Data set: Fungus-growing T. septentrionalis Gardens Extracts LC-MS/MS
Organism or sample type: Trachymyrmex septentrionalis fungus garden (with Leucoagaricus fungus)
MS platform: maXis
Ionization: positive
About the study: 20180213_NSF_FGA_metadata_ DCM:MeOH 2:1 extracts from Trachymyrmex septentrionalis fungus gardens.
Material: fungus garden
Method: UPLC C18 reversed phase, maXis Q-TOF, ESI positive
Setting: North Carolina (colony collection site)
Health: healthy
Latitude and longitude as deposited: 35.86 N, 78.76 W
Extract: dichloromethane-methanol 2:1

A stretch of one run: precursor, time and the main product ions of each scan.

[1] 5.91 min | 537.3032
95.0926,7.3%; 131.0765,6.7%; 135.1021,6.9%; 139.1155,7.0%;
144.0842,3.2%; 149.0281,4.7%; 185.0885,4.2%; 194.0985,5.3%;
209.1248,7.1%; 241.1655,2.7%; 264.0152,5.1%; 275.1701,6.3%;
293.0505,6.3%; 315.2356,3.9%; 320.2433,2.8%; 330.1716,4.7%;
340.1552,4.1%; 343.0033,5.6%; 345.2096,3.6%; 362.9784,3.7%;
369.1063,3.6%; 401.0255,3.4%; 425.1490,4.0%; 425.2433,3.6%;
427.6854,5.8%; 472.1832,7.2%; 477.2313,5.8%; 495.3523,2.3%;
510.2017,3.1%; 517.3224,5.0%; 518.2256,3.8%; 537.3104,100.0%

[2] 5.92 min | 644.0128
121.0620,13.6%; 142.1244,15.4%; 152.1060,13.8%; 153.0611,14.4%;
159.1146,26.0%; 168.1469,15.2%; 170.1213,14.6%; 171.0770,19.6%;
187.1037,22.1%; 222.0836,21.6%; 228.2032,14.7%; 232.1487,14.4%;
238.1828,100.0%; 256.1902,23.8%; 279.2035,12.9%; 280.0897,13.8%;
297.2226,28.5%; 307.1971,20.4%; 325.2234,20.7%; 376.2188,19.1%;
395.2309,13.0%; 397.2245,15.7%; 409.1947,12.9%; 412.2713,14.7%;
415.3239,13.5%; 460.9737,13.8%; 519.1957,13.2%; 552.2298,13.3%;
554.2228,24.3%; 564.1948,15.5%; 574.1664,16.0%; 587.4094,13.5%;
602.0167,40.1%; 605.2586,15.2%; 609.3495,15.2%; 644.0054,16.9%

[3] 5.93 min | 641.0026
123.1131,18.0%; 130.0647,24.6%; 147.0797,37.7%; 167.0025,20.2%;
211.1573,19.7%; 263.1965,18.0%; 265.1545,23.1%; 279.2037,26.0%;
325.2148,44.3%; 335.1447,17.5%; 360.9987,29.0%; 365.1452,20.7%;
381.2070,19.7%; 394.1659,17.3%; 396.1626,19.2%; 453.3198,19.5%;
462.2242,19.5%; 483.3102,23.4%; 488.3096,22.1%; 493.2989,26.5%;
501.0673,20.4%; 526.2250,19.0%; 541.0173,19.5%; 579.1972,37.5%;
589.2107,22.4%; 591.2142,26.0%; 593.2558,21.4%; 600.0625,23.8%;
602.0237,100.0%; 602.1088,18.7%; 603.0435,17.5%; 621.2562,52.8%;
624.4070,20.9%; 638.3780,35.0%; 639.2430,42.3%; 641.0080,37.5%

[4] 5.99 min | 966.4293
98.9796,16.3%; 167.0328,10.1%; 177.1303,11.7%; 208.1232,10.1%;
240.1001,18.9%; 243.1180,12.2%; 247.1309,9.9%; 311.1142,9.9%;
335.2634,12.7%; 359.2058,12.3%; 360.9388,12.9%; 404.2644,12.9%;
433.2940,12.6%; 437.2063,10.5%; 465.2844,12.7%; 469.1270,11.5%;
479.0203,14.4%; 483.2944,10.2%; 494.0804,14.0%; 535.4740,10.5%;
556.2559,11.3%; 569.3538,9.8%; 577.2933,12.7%; 588.5006,10.5%;
636.3679,10.2%; 640.2321,10.3%; 690.2529,9.6%; 709.0032,9.5%;
787.3690,15.1%; 802.3043,17.5%; 846.3928,11.2%; 846.4494,10.1%;
906.3979,16.5%; 907.4285,14.1%; 911.3881,10.1%; 966.4333,100.0%

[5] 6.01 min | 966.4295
180.1039,11.4%; 227.9827,12.7%; 232.1150,14.6%; 243.1346,18.2%;
261.1705,15.1%; 278.8950,10.8%; 321.2222,13.3%; 338.1534,23.7%;
344.2486,11.4%; 386.2245,17.4%; 390.1764,15.1%; 422.3718,12.3%;
458.2519,12.3%; 509.1809,15.9%; 525.2960,13.5%; 590.3075,12.5%;
599.0275,11.6%; 605.2412,11.7%; 644.0223,19.3%; 666.3556,10.8%;
670.8336,14.2%; 727.3147,12.1%; 731.3310,11.4%; 755.5568,13.3%;
782.3310,11.4%; 782.8431,12.5%; 783.1389,13.6%; 832.4588,12.3%;
846.3488,11.2%; 883.0121,10.8%; 905.4488,11.9%; 906.4144,34.7%;
907.3721,15.3%; 907.4152,15.7%; 908.0936,15.0%; 966.4223,100.0%

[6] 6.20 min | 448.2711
95.0808,9.9%; 113.0030,11.4%; 147.0438,6.4%; 153.0830,9.0%;
154.0636,7.3%; 162.9500,5.8%; 163.0810,11.0%; 168.0778,27.4%;
177.0968,6.6%; 178.0983,13.7%; 179.0665,6.6%; 181.0843,18.2%;
188.0734,7.1%; 194.0923,14.0%; 203.1454,9.4%; 209.0505,4.6%;
209.1172,100.0%; 210.1170,13.4%; 223.0405,3.6%; 225.1770,6.7%;
236.1256,7.6%; 297.1680,6.6%; 323.2437,4.6%; 341.2111,7.5%;
343.2151,5.6%; 350.2208,7.0%; 354.1915,3.5%; 358.3332,7.3%;
363.2849,8.4%; 383.1604,5.4%; 384.2221,6.1%; 436.1554,3.7%;
441.2444,5.4%; 445.3195,3.1%; 448.2716,4.2%

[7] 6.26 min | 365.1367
105.0317,34.9%; 162.0906,19.8%; 163.0719,63.0%; 171.1166,24.6%;
179.0012,30.2%; 217.1258,32.8%; 238.2444,12.1%; 243.0976,100.0%;
244.1118,25.9%; 247.0602,38.4%; 284.2913,22.0%; 297.1297,36.2%;
309.8995,39.2%

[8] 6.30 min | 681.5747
95.0875,13.9%; 115.0880,100.0%; 116.0860,21.7%; 131.0651,11.4%;
133.0983,13.2%; 141.0626,12.3%; 159.0743,11.7%; 208.2194,9.9%;
233.0789,12.1%; 261.2561,13.0%; 306.2792,10.0%; 311.1304,10.4%;
314.1888,10.0%; 331.2790,14.3%; 333.1439,9.9%; 335.1290,11.6%;
343.2255,11.3%; 346.3534,11.1%; 349.2071,9.9%; 349.2882,74.2%;
350.2791,26.0%; 365.1392,16.3%; 367.2981,21.7%; 385.3027,54.7%;
386.2882,24.5%; 395.3170,12.0%; 396.2775,10.0%; 403.3193,52.1%;
404.3076,9.9%; 423.1973,11.3%; 485.2437,13.6%; 557.0741,9.7%;
663.5568,10.6%; 664.5323,12.3%; 679.4192,22.1%; 681.5749,66.6%

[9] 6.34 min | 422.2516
171.1166,12.3%; 206.8359,13.3%; 213.0421,11.7%; 213.1111,11.3%;
244.1561,8.5%; 250.1006,11.0%; 251.0889,21.1%; 253.1158,14.3%;
260.9650,9.7%; 307.0878,7.1%; 310.1292,32.5%; 311.1241,10.4%;
319.1829,8.1%; 323.1596,16.3%; 323.2397,12.7%; 325.1669,7.4%;
331.2083,10.7%; 332.1490,12.3%; 333.1337,18.8%; 345.0161,12.3%;
350.7952,8.2%; 361.0953,8.1%; 362.2280,54.2%; 362.2689,5.8%;
363.2503,27.3%; 364.2278,6.8%; 380.2415,14.3%; 381.2285,7.2%;
382.2365,11.8%; 384.0627,7.1%; 422.2527,100.0%

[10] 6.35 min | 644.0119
109.0625,17.8%; 134.1108,14.6%; 149.1395,16.0%; 164.9228,20.7%;
165.0914,15.4%; 208.0606,14.6%; 215.1425,16.2%; 255.1841,16.8%;
276.1925,14.6%; 320.1375,17.4%; 363.1661,20.3%; 365.1209,17.2%;
394.4276,19.9%; 443.2271,14.8%; 447.0163,16.4%; 462.1917,16.6%;
473.1764,23.9%; 497.2032,24.1%; 499.1669,16.2%; 501.2284,21.3%;
539.2287,20.3%; 556.1310,16.6%; 556.2197,17.4%; 558.2536,19.9%;
560.1550,16.2%; 566.2654,20.7%; 568.2371,15.0%; 573.2015,41.4%;
589.0003,16.4%; 591.2011,18.1%; 601.0217,18.7%; 625.2623,100.0%;
626.2693,34.3%; 641.2548,32.9%; 642.3983,18.5%; 644.0107,30.4%

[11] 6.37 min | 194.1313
107.0506,18.4%; 108.0562,11.4%; 123.0472,12.8%; 124.0886,14.1%;
132.0657,17.8%; 151.0776,100.0%; 151.1143,14.4%; 152.8613,9.3%;
152.9736,11.1%; 163.0758,16.8%; 179.1125,30.8%; 194.1276,10.9%

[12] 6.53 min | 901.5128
97.0677,11.7%; 114.9626,9.2%; 136.0908,9.8%; 139.1167,12.3%;
140.0494,9.7%; 216.0683,9.2%; 234.9743,9.1%; 251.0375,12.1%;
251.2172,10.4%; 261.0131,8.6%; 281.2037,7.6%; 290.9941,7.7%;
309.0442,12.2%; 325.0148,6.9%; 325.1720,15.3%; 325.2716,100.0%;
326.2815,32.4%; 327.2914,6.8%; 341.1916,10.4%; 380.3211,7.2%;
381.1081,8.2%; 423.3066,7.9%; 427.2632,7.1%; 438.3510,12.0%;
439.1828,7.4%; 460.2744,10.7%; 537.2885,7.4%; 549.2225,10.5%;
564.5054,13.6%; 572.2507,12.0%; 575.5057,11.9%; 623.0316,7.2%;
632.2863,7.2%; 715.0660,7.0%; 717.3069,8.3%; 871.5982,7.3%

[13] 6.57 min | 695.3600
120.9689,9.1%; 148.1214,10.1%; 153.0977,13.9%; 159.1144,10.0%;
185.0848,8.1%; 186.1284,11.2%; 189.1290,7.7%; 191.0316,9.2%;
207.0716,7.8%; 207.2159,9.4%; 208.0498,12.7%; 213.1288,16.1%;
213.1673,7.8%; 215.0721,13.6%; 275.1523,8.7%; 329.0750,8.8%;
337.1137,7.4%; 400.0930,9.4%; 411.3225,12.3%; 413.2844,8.7%;
415.2636,9.4%; 423.6689,9.3%; 441.2293,8.1%; 452.0287,8.4%;
453.1288,9.6%; 455.2769,7.2%; 467.2875,11.6%; 482.3366,8.7%;
539.2952,8.0%; 551.2721,8.2%; 580.3320,7.9%; 589.9995,8.8%;
619.1530,10.3%; 680.4155,7.6%; 693.2592,7.4%; 695.3596,100.0%

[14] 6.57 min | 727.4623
96.8962,12.7%; 122.1038,12.9%; 127.1489,18.0%; 130.0989,12.5%;
143.0824,12.4%; 167.1352,18.7%; 171.0649,18.7%; 186.0810,14.3%;
195.0041,15.2%; 199.0690,12.5%; 203.1032,17.4%; 209.1591,16.4%;
239.2338,12.5%; 274.1795,16.8%; 279.2373,12.2%; 280.2038,13.1%;
292.1255,16.0%; 304.9842,15.4%; 311.0293,12.9%; 328.1995,12.2%;
331.2318,13.7%; 353.7786,14.3%; 370.2813,16.2%; 397.1725,17.0%;
431.2585,12.9%; 437.2879,12.5%; 448.2544,12.9%; 455.1248,15.8%;
515.1495,18.2%; 531.2206,17.4%; 547.2124,12.2%; 553.3000,13.3%;
573.1696,13.3%; 666.2654,14.9%; 723.4675,16.2%; 727.4543,100.0%

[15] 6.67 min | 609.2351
162.0991,7.7%; 166.0918,7.0%; 217.0637,7.9%; 265.9491,7.5%;
269.1724,9.6%; 305.1377,7.3%; 340.2631,8.3%; 344.6761,8.6%;
359.2662,8.0%; 411.2421,7.3%; 420.2255,7.0%; 448.2184,13.7%;
459.2318,9.0%; 477.1942,24.7%; 478.1932,9.0%; 488.1857,16.7%;
494.2348,7.9%; 504.2171,15.8%; 505.2245,23.3%; 517.1994,7.5%;
521.2134,9.5%; 523.1940,7.4%; 533.2157,16.6%; 536.2083,12.8%;
537.2402,17.0%; 549.2137,100.0%; 550.2200,34.4%; 551.2264,25.4%;
551.2786,7.1%; 552.2298,20.1%; 565.2266,9.3%; 569.2562,7.5%;
581.2418,10.4%; 593.2464,18.2%; 593.3911,7.0%; 609.2312,64.2%

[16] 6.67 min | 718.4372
109.0997,12.3%; 122.0714,7.9%; 123.1442,7.4%; 131.0851,8.8%;
135.0691,9.5%; 149.1388,7.7%; 155.0659,8.2%; 184.0696,16.2%;
207.0930,7.4%; 238.0857,7.4%; 271.1132,9.4%; 287.1101,7.6%;
289.2242,7.7%; 298.1946,8.0%; 299.0967,8.6%; 347.1798,10.8%;
347.2210,9.3%; 353.2007,7.8%; 363.2377,9.9%; 399.3190,6.7%;
445.3568,7.3%; 463.2351,7.6%; 477.8687,10.9%; 563.2255,6.8%;
577.5105,15.8%; 604.3624,10.0%; 605.3547,18.4%; 605.5713,7.3%;
606.3456,14.1%; 606.3857,9.2%; 608.3734,6.9%; 630.2987,6.8%;
641.1601,7.7%; 704.3323,8.6%; 716.4971,8.8%; 718.4309,100.0%

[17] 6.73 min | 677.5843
115.0876,100.0%; 116.0753,10.8%; 133.0950,11.7%; 135.1146,5.9%;
151.1416,8.8%; 152.8575,6.6%; 159.0573,8.9%; 163.0757,8.1%;
173.0996,7.0%; 184.0745,9.4%; 213.1650,8.5%; 235.0979,6.5%;
263.2334,6.9%; 273.0452,7.9%; 279.1356,6.9%; 285.1128,6.2%;
313.1946,6.5%; 323.2944,9.2%; 331.2756,6.8%; 349.2820,7.3%;
350.2667,7.0%; 367.2939,6.4%; 377.3007,9.2%; 377.3301,13.2%;
378.3101,12.6%; 385.3080,19.6%; 395.2091,6.4%; 395.3018,6.2%;
396.3335,9.7%; 411.3549,6.6%; 413.3571,9.2%; 439.2163,7.7%;
491.0262,6.1%; 535.4100,6.4%; 645.5928,8.1%; 677.5800,11.7%

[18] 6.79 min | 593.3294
102.9882,5.1%; 115.0505,3.0%; 118.9179,2.6%; 137.0599,3.0%;
139.1503,4.2%; 149.0941,4.9%; 184.0713,4.8%; 213.1762,4.6%;
218.1614,3.0%; 219.0993,3.4%; 225.1560,3.3%; 226.0346,5.2%;
315.3210,6.6%; 317.2087,2.8%; 336.0609,2.2%; 353.1382,2.6%;
359.2488,5.4%; 369.2600,3.5%; 388.3047,3.2%; 395.3785,3.4%;
398.1216,2.5%; 412.3914,2.3%; 455.3835,3.5%; 488.2578,2.8%;
509.3165,3.1%; 523.3341,2.9%; 526.1185,2.5%; 532.3116,2.5%;
544.1714,3.7%; 555.4095,2.5%; 561.3456,4.6%; 563.3691,2.6%;
591.2869,2.5%; 591.3363,4.9%; 591.4080,3.7%; 593.3248,100.0%

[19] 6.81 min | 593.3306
107.0837,13.1%; 151.1096,12.7%; 165.0369,13.4%; 177.0219,14.8%;
177.1329,10.0%; 182.1165,14.8%; 184.0531,10.0%; 184.0736,9.4%;
187.1515,12.1%; 191.1426,8.5%; 205.1622,9.4%; 207.0640,8.4%;
207.2153,12.1%; 215.0709,12.1%; 217.0488,8.2%; 237.1329,10.0%;
276.8759,7.8%; 281.1539,9.0%; 287.1867,8.8%; 307.1402,11.7%;
353.2486,8.9%; 370.1398,18.6%; 393.2498,8.8%; 394.1145,10.7%;
404.1871,9.7%; 415.2399,9.6%; 430.3662,9.2%; 478.1827,8.9%;
479.2827,9.4%; 491.2078,9.3%; 533.3418,13.5%; 539.3181,8.6%;
554.2609,11.7%; 591.3400,8.5%; 591.3842,8.8%; 593.3336,100.0%

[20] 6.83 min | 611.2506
107.0846,5.0%; 451.2081,7.0%; 451.2380,5.2%; 461.1935,9.4%;
462.2091,8.0%; 477.2115,6.7%; 478.2187,7.0%; 480.2002,6.7%;
487.2161,10.0%; 488.1946,6.2%; 489.1886,8.5%; 492.2050,5.1%;
506.2019,5.2%; 506.2409,5.1%; 507.1918,6.3%; 517.2224,14.4%;
518.2267,6.5%; 520.2107,8.2%; 533.2172,77.2%; 534.2233,25.6%;
535.2251,9.7%; 543.2039,7.3%; 550.2133,5.7%; 551.2206,11.3%;
552.2631,10.4%; 553.2406,9.7%; 561.2165,24.2%; 562.2128,5.2%;
579.2232,12.3%; 585.2580,5.0%; 593.2460,49.1%; 594.2411,12.7%;
595.2388,7.0%; 609.3666,5.9%; 609.4226,11.9%; 611.2448,100.0%

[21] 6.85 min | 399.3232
109.1072,100.0%; 115.9628,54.9%; 121.0963,40.7%; 123.1229,88.5%;
135.0012,72.6%; 135.1056,70.8%; 147.1137,68.2%; 149.1002,88.5%;
165.1649,77.0%; 184.0458,55.8%; 199.0710,54.9%; 207.1850,81.5%;
210.1530,71.7%; 216.0030,63.7%; 229.1524,58.4%; 233.1108,53.1%;
243.1364,69.9%; 247.9283,46.0%; 272.9359,62.0%; 282.2061,59.3%;
291.0574,37.2%; 292.1808,46.9%; 329.9421,86.7%; 331.9715,66.4%;
334.3054,37.2%; 350.2988,53.1%; 350.7516,77.9%; 355.2548,65.5%;
363.1200,54.0%; 393.9743,60.2%; 395.9799,85.8%

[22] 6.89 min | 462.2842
125.0684,20.2%; 135.1148,9.8%; 149.0959,11.6%; 150.1278,18.6%;
165.1425,11.9%; 165.1635,12.7%; 181.0992,24.0%; 181.1310,20.9%;
191.1781,9.5%; 199.1527,9.5%; 208.1292,20.8%; 209.1394,17.6%;
211.1452,15.9%; 213.1598,7.8%; 216.1415,8.7%; 227.1437,17.6%;
238.0596,14.1%; 251.1348,7.9%; 257.1871,12.2%; 259.2419,14.1%;
267.2047,11.4%; 271.1583,12.9%; 279.1494,13.2%; 289.1309,13.2%;
290.1356,12.2%; 290.9199,9.8%; 311.8815,7.9%; 318.1748,7.9%;
329.1127,10.6%; 350.1611,81.2%; 381.1759,12.9%; 402.2599,30.3%;
425.3368,8.9%; 441.3602,8.9%; 460.4002,8.9%; 462.2815,100.0%

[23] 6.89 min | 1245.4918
161.0599,8.3%; 217.1677,5.8%; 217.1947,7.1%; 243.1831,10.5%;
477.4085,6.0%; 479.2557,6.3%; 509.3175,7.2%; 550.1293,4.9%;
588.3275,5.1%; 593.2672,5.1%; 605.2447,19.5%; 605.4338,6.1%;
606.2632,5.2%; 620.2019,5.4%; 621.2469,4.9%; 622.0446,8.5%;
623.1761,6.0%; 623.2552,100.0%; 624.2525,56.1%; 625.2134,8.6%;
645.2100,5.1%; 645.2510,8.3%; 655.2291,5.2%; 665.1946,6.5%;
672.1915,5.4%; 683.1687,5.0%; 695.3463,6.3%; 757.1031,5.8%;
783.1078,5.7%; 786.5101,6.5%; 942.7706,7.1%; 976.9979,5.4%;
1028.0527,6.0%; 1188.0441,5.9%; 1209.6305,5.8%; 1227.0173,5.7%

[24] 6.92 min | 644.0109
135.1134,20.1%; 157.1070,16.4%; 159.0858,16.6%; 160.1214,30.0%;
177.1491,17.3%; 267.1657,16.6%; 279.2382,20.1%; 291.1609,21.1%;
364.1389,16.4%; 365.2589,26.9%; 376.2502,18.9%; 440.2029,17.2%;
490.2094,20.9%; 492.2382,16.4%; 501.2299,24.2%; 509.2491,17.7%;
510.2559,22.8%; 519.2394,22.8%; 519.3627,23.0%; 523.2206,18.3%;
539.2210,19.3%; 541.2421,16.4%; 551.2034,20.1%; 552.2134,16.8%;
554.2502,54.2%; 555.2371,51.1%; 562.3388,19.1%; 580.2740,18.3%;
581.2398,36.3%; 581.2878,20.1%; 582.2493,25.9%; 586.2028,17.3%;
591.2034,20.9%; 597.2653,29.2%; 641.2629,100.0%; 642.2557,36.8%

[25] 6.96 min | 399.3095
105.0758,7.9%; 115.9626,9.6%; 151.0761,8.8%; 158.1061,2.5%;
161.1367,4.7%; 184.0744,8.1%; 199.0168,2.6%; 211.1598,6.4%;
227.1634,4.6%; 247.2232,4.9%; 247.9321,3.6%; 248.9670,6.1%;
272.7339,5.3%; 294.2312,3.7%; 331.9630,6.0%; 337.2065,4.7%;
355.9896,5.2%; 381.3154,5.6%; 399.3074,100.0%

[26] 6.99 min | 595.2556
101.0659,3.3%; 127.0774,3.8%; 128.0670,2.4%; 135.1014,2.7%;
159.1126,3.0%; 162.1375,2.9%; 237.1099,3.0%; 276.1340,2.5%;
286.1417,2.6%; 348.2903,2.8%; 376.2549,2.5%; 462.2065,3.4%;
463.2207,3.1%; 475.2034,3.7%; 491.2226,2.8%; 493.2322,2.5%;
494.2305,2.9%; 507.2148,2.9%; 507.2560,3.4%; 508.2428,2.4%;
521.2443,2.6%; 521.2921,3.5%; 535.2277,20.0%; 535.2797,5.4%;
536.2457,12.7%; 537.2591,6.5%; 567.2668,6.3%; 568.2734,2.9%;
571.3002,2.8%; 579.3102,2.6%; 579.5167,2.4%; 587.7185,2.8%;
593.2315,3.0%; 593.3339,6.0%; 593.4095,2.7%; 595.2574,100.0%

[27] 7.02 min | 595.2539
138.1039,5.3%; 187.1510,11.8%; 193.1207,5.1%; 208.0794,4.7%;
239.1385,6.6%; 252.1797,6.1%; 267.1229,5.4%; 267.1836,5.4%;
275.0388,6.6%; 348.1743,8.1%; 379.1683,4.8%; 386.1800,5.0%;
435.2214,7.3%; 503.2439,12.9%; 504.2497,4.8%; 507.2285,7.9%;
509.3059,5.8%; 517.2803,5.3%; 521.2643,13.5%; 522.2490,5.4%;
524.2408,6.7%; 535.2333,38.1%; 536.2345,10.6%; 536.3074,6.6%;
537.2684,7.7%; 547.2961,4.8%; 551.2620,6.9%; 553.2781,100.0%;
554.2778,30.9%; 555.2867,9.5%; 564.2839,6.3%; 566.2161,5.2%;
567.2560,8.7%; 579.2607,16.9%; 593.3337,7.1%; 595.2526,90.5%

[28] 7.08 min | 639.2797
139.0781,12.9%; 147.0776,14.2%; 260.1645,17.4%; 287.1336,12.2%;
490.2203,15.2%; 494.2199,19.3%; 506.2436,14.0%; 523.2384,16.0%;
531.1902,13.2%; 545.2191,14.3%; 546.2281,13.4%; 547.2271,20.4%;
548.2396,15.3%; 552.2484,15.2%; 553.2350,12.2%; 554.2396,17.3%;
555.2621,18.7%; 561.2178,12.4%; 565.2339,23.9%; 566.2521,37.8%;
573.1974,15.7%; 573.2241,18.0%; 576.3102,13.8%; 579.2092,15.4%;
579.2672,33.4%; 580.2766,12.7%; 591.2213,15.4%; 592.2329,13.7%;
605.2419,26.3%; 606.2570,13.0%; 607.2523,17.0%; 609.2542,14.4%;
637.2693,34.8%; 637.3151,19.3%; 637.4070,16.4%; 639.2797,100.0%

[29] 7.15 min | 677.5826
107.0849,10.3%; 109.1033,8.9%; 115.0873,100.0%; 116.0825,11.8%;
137.0717,10.1%; 141.0649,11.7%; 165.1232,10.3%; 173.0920,10.9%;
184.0740,12.5%; 186.0743,8.8%; 201.1244,9.1%; 213.1343,10.9%;
252.2434,9.1%; 267.2484,10.8%; 347.1123,9.8%; 348.3310,10.5%;
349.2882,34.6%; 367.2897,25.6%; 368.2819,25.1%; 377.3193,47.9%;
378.3076,22.2%; 385.3063,58.1%; 386.2984,18.0%; 395.3224,39.3%;
396.3293,17.1%; 397.3384,28.2%; 403.3109,19.1%; 411.3134,9.7%;
417.1208,10.5%; 440.1699,10.8%; 523.3636,8.7%; 529.2285,8.6%;
573.3571,8.5%; 645.4261,9.1%; 659.5509,10.5%; 677.5782,23.8%

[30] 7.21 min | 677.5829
97.0765,14.7%; 114.0595,8.9%; 115.0882,100.0%; 116.0727,14.6%;
121.1034,8.4%; 125.0577,10.1%; 133.0980,20.3%; 135.1187,12.5%;
159.1139,9.7%; 186.0838,9.0%; 252.2306,16.2%; 258.2047,9.6%;
263.2306,19.8%; 279.2660,12.6%; 325.2002,8.8%; 331.2704,11.6%;
339.3093,9.4%; 349.2803,14.6%; 359.3058,20.9%; 367.2926,15.6%;
377.3179,52.4%; 378.2981,30.3%; 379.3104,13.6%; 385.2472,9.0%;
385.3035,38.7%; 395.3240,27.9%; 396.3153,12.7%; 397.3481,11.9%;
403.3148,23.9%; 413.3329,11.4%; 495.3396,9.7%; 513.3325,9.3%;
645.5434,12.1%; 664.5553,9.5%; 675.5697,16.3%; 677.5743,34.4%

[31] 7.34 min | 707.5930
111.1217,19.2%; 115.0862,83.9%; 116.0683,22.1%; 123.1209,27.8%;
133.0929,14.0%; 248.1222,16.4%; 261.1176,14.0%; 261.2568,14.0%;
313.2701,20.0%; 322.0644,15.3%; 335.2554,15.8%; 353.2585,13.7%;
358.2800,18.2%; 365.2852,15.5%; 365.3280,15.5%; 375.3030,74.8%;
376.0775,16.6%; 376.3105,21.1%; 385.0798,17.2%; 393.3173,41.2%;
394.2929,19.4%; 411.2867,16.1%; 411.3225,100.0%; 411.3630,33.3%;
412.3139,20.5%; 429.3329,28.3%; 430.3286,14.3%; 455.2017,13.8%;
563.5067,40.5%; 564.5073,21.0%; 565.5219,14.3%; 649.3157,14.8%;
671.5684,15.9%; 690.6102,18.0%; 705.4891,18.5%; 707.5925,73.8%

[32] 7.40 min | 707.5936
98.0634,15.0%; 109.1077,15.1%; 110.0340,19.6%; 115.0895,80.9%;
116.0738,34.8%; 129.9894,14.0%; 141.0716,28.2%; 151.1518,24.7%;
153.0513,16.7%; 159.0782,38.0%; 165.1044,14.0%; 173.0934,38.1%;
209.1076,17.4%; 233.2229,16.9%; 239.2397,15.1%; 261.2599,14.8%;
297.1693,15.8%; 349.2627,14.7%; 365.3232,23.0%; 375.3054,28.1%;
393.3182,14.4%; 394.3003,51.7%; 395.3109,22.2%; 411.3252,78.5%;
412.3264,39.4%; 429.3261,24.4%; 463.3734,17.1%; 563.5032,89.3%;
564.5109,27.1%; 565.5143,25.8%; 605.4745,15.3%; 647.3865,14.4%;
671.5956,15.8%; 688.4926,14.7%; 704.5719,22.3%; 707.5991,100.0%

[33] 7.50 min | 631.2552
95.0377,18.2%; 109.0565,14.6%; 137.0600,14.1%; 185.0893,17.5%;
197.1342,29.7%; 225.0529,17.9%; 317.2012,16.2%; 381.1873,17.5%;
381.2964,14.3%; 387.2825,16.0%; 401.2260,15.8%; 439.2908,19.8%;
487.1899,14.1%; 489.3765,17.3%; 510.6943,19.6%; 511.2393,27.2%;
513.3819,16.0%; 515.2366,26.6%; 521.2466,15.6%; 529.7438,19.0%;
530.2625,20.9%; 534.2516,16.5%; 537.2239,100.0%; 549.2269,21.3%;
555.2267,43.2%; 579.2105,18.2%; 581.2126,46.2%; 581.2882,16.9%;
582.2166,17.1%; 583.2292,13.9%; 587.2613,25.7%; 588.7812,23.4%;
613.2291,14.5%; 615.4661,17.5%; 629.2905,17.3%; 631.2501,47.5%

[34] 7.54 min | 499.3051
122.0095,8.5%; 165.0858,29.5%; 181.1203,15.2%; 184.1348,12.0%;
189.1698,4.7%; 201.1630,7.1%; 203.1798,10.3%; 226.8162,5.7%;
230.1081,6.3%; 236.1228,18.7%; 241.2016,4.6%; 269.0956,4.8%;
283.1194,7.6%; 325.2343,10.7%; 328.8027,7.6%; 358.0674,2.7%;
359.1904,4.0%; 424.2784,5.4%; 432.3147,4.2%; 437.3294,4.1%;
466.2403,4.6%; 467.3125,5.6%; 479.3930,5.9%; 482.3629,5.9%;
496.3405,3.0%; 497.3076,4.3%; 497.3438,9.3%; 499.3002,100.0%

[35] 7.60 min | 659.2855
116.0698,13.0%; 145.0891,7.1%; 173.1302,15.4%; 219.1967,8.2%;
227.1765,6.9%; 239.1862,7.9%; 260.1467,8.9%; 268.1135,10.2%;
285.1378,7.9%; 324.1685,8.1%; 327.1086,9.4%; 366.1366,7.0%;
369.3560,6.4%; 380.2082,7.9%; 445.6952,10.6%; 453.2965,6.8%;
454.3301,7.2%; 462.1761,6.8%; 466.7494,10.2%; 468.3277,7.4%;
469.2420,6.9%; 472.2563,11.3%; 490.2254,8.8%; 491.2090,36.3%;
504.2609,15.2%; 540.2180,6.8%; 557.2581,6.8%; 563.5272,10.0%;
571.2365,7.0%; 573.2567,14.6%; 606.2455,10.0%; 610.2897,9.6%;
629.2331,7.0%; 656.2769,6.6%; 657.4387,7.2%; 659.2951,100.0%

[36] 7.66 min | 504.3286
107.0479,5.8%; 107.0841,5.8%; 121.0676,6.9%; 124.1291,4.3%;
136.0448,4.4%; 137.0665,5.2%; 145.1047,5.1%; 147.0422,5.5%;
151.0795,4.9%; 163.1100,9.5%; 181.1292,6.1%; 188.1163,4.7%;
189.1662,4.6%; 190.1036,7.3%; 190.1228,8.1%; 191.1321,6.5%;
208.1327,5.8%; 236.1272,18.9%; 250.1400,6.8%; 252.1286,4.4%;
254.1348,10.2%; 259.0809,4.1%; 305.1701,8.2%; 332.1814,14.2%;
336.1495,4.1%; 363.2818,4.3%; 385.3016,3.9%; 388.2322,4.0%;
388.2624,5.7%; 392.2024,24.5%; 393.1959,4.7%; 418.2973,4.3%;
444.3046,49.9%; 448.2636,7.3%; 467.3477,4.1%; 504.3253,100.0%

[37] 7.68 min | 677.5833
115.0884,100.0%; 115.1124,10.0%; 116.0705,10.1%; 116.0876,9.9%;
123.1156,9.9%; 133.0984,14.3%; 147.1126,10.1%; 157.0969,12.4%;
168.0748,9.9%; 175.1534,13.5%; 245.2320,11.7%; 294.2984,10.9%;
313.2144,10.6%; 331.2698,10.0%; 335.3052,10.2%; 339.2959,11.5%;
349.2840,21.7%; 359.3054,15.3%; 367.2848,21.5%; 377.3167,60.1%;
378.3140,26.2%; 379.3063,14.2%; 385.3068,51.3%; 386.2946,11.2%;
395.3277,72.8%; 396.3250,12.4%; 397.3415,42.3%; 398.3372,13.8%;
403.3152,15.9%; 413.3412,9.9%; 415.3557,11.2%; 504.2527,12.5%;
616.3885,19.1%; 675.4553,20.5%; 675.5067,14.8%; 677.5790,41.7%

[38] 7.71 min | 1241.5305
147.0355,5.7%; 173.0258,6.2%; 193.1380,5.6%; 255.1008,7.4%;
298.1783,7.7%; 300.1891,9.7%; 383.2000,7.3%; 432.3349,6.4%;
452.0647,8.3%; 489.3725,6.2%; 534.9601,6.2%; 540.2351,5.5%;
553.7540,6.7%; 562.2377,7.3%; 590.4514,7.9%; 593.2773,12.9%;
607.1426,8.2%; 607.2670,9.0%; 618.2873,6.1%; 621.1710,10.0%;
621.2653,100.0%; 622.2791,51.7%; 623.2764,27.5%; 629.2401,12.6%;
636.4168,5.5%; 637.1938,5.3%; 644.2499,6.2%; 678.3232,6.9%;
686.8635,6.7%; 692.2713,5.5%; 721.3865,6.2%; 810.6191,6.7%;
837.4828,5.7%; 857.2635,6.2%; 909.2644,7.2%; 923.0999,5.8%

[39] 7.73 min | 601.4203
117.0902,27.9%; 159.1172,29.5%; 175.1384,26.5%; 177.1205,42.3%;
198.2279,38.6%; 209.1268,26.9%; 215.1407,33.2%; 233.1753,26.9%;
255.1588,25.5%; 266.1483,23.2%; 300.1585,22.5%; 308.2415,24.8%;
313.2019,35.9%; 315.1483,28.9%; 325.2120,24.5%; 339.2676,25.2%;
371.2361,35.2%; 377.0868,23.5%; 409.2697,41.6%; 430.2786,32.5%;
431.2649,22.8%; 447.2304,41.3%; 447.2852,71.5%; 450.2007,26.5%;
485.3506,32.9%; 492.2510,26.5%; 505.3315,100.0%; 507.3528,23.5%;
521.3428,26.2%; 529.1820,27.2%; 535.2628,24.2%; 543.3698,74.2%;
544.3633,33.5%; 547.2475,31.5%; 560.3111,23.8%; 561.3559,32.2%

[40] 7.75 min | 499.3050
95.0942,1.9%; 105.0690,2.0%; 107.0872,3.6%; 109.0311,3.5%;
120.0813,2.2%; 129.0730,3.5%; 145.0624,1.9%; 145.1002,1.9%;
167.1479,2.5%; 172.9549,2.2%; 211.1512,2.4%; 213.0738,1.9%;
213.1022,2.0%; 217.1578,1.9%; 231.1449,2.4%; 234.1227,2.4%;
281.0937,1.7%; 304.1527,3.0%; 307.2696,1.5%; 329.2148,2.1%;
335.0569,1.5%; 335.2229,14.8%; 336.2138,2.3%; 353.0805,3.0%;
387.2087,1.8%; 409.2654,3.1%; 419.2637,1.4%; 421.0807,2.0%;
423.3377,5.0%; 426.7361,2.1%; 455.3606,2.6%; 480.5204,1.9%;
484.2771,2.1%; 494.1460,1.7%; 497.3584,1.9%; 499.3012,100.0%
